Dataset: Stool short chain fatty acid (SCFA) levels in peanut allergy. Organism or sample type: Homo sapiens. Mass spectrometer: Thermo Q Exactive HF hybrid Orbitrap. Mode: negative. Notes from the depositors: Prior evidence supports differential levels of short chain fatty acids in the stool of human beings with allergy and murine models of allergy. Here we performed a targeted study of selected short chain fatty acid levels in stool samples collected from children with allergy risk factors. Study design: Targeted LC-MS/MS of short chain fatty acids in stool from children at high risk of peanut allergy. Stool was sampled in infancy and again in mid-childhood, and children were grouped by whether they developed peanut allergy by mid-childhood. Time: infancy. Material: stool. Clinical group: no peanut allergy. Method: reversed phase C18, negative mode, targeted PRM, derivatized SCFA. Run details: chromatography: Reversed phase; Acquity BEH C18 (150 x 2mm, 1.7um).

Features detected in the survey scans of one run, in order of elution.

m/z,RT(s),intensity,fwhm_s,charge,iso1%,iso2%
199.0826,496,2.1e4,3,-,-,-
293.1262,496,3.8e4,5,-,-,-
205.1090,496,3.2e4,4,-,-,-
154.0402,496,3.0e4,4,-,-,-
245.0679,496,2.1e4,3,-,-,-
226.9177,496,2.4e4,8,-,-,-
213.1039,497,2.3e4,3,-,-,-
175.0982,497,2.0e4,1,-,-,-
187.0386,497,1.9e4,1,-,-,-
225.0546,497,3.6e4,3,-,-,-
227.0933,497,3.4e4,2,-,-,-
272.0793,497,3.2e4,2,-,-,-
241.8824,497,2.0e4,4,-,-,-
187.0730,498,4.9e4,4,-,-,-
226.0492,498,4.8e4,2,-,-,-
278.1161,498,3.7e4,6,-,-,-
291.0073,499,3.4e4,4,-,-,-
179.9355,499,3.0e4,3,-,-,-
221.9031,499,2.1e4,3,-,-,-
300.9023,499,1.8e4,3,-,-,-
196.8847,499,1.7e4,2,-,-,-
294.8703,499,2.1e4,3,-,-,-
180.0520,500,3.7e4,2,-,-,-
183.0881,500,3.4e4,6,-,-,-
355.1276,500,3.1e4,3,-,-,-
180.0601,500,3.1e4,4,-,-,-
178.0503,500,2.5e4,19,-,-,-
228.0989,500,2.5e4,3,-,-,-
293.0904,500,2.0e4,1,-,-,-
188.0226,500,4.2e4,6,-,-,-
342.1322,500,2.4e4,2,-,-,-
251.9950,500,2.0e4,2,-,-,-
186.0434,500,2.3e4,4,-,-,-
208.9320,500,2.1e4,2,-,-,-
371.0380,500,4.2e4,6,-,-,-
294.0984,500,3.3e4,6,-,-,-
241.1019,501,3.8e4,4,-,-,-
329.0280,501,3.8e4,4,-,-,-
308.9982,501,3.8e4,16,-,-,-
290.0761,501,3.8e4,5,-,-,-
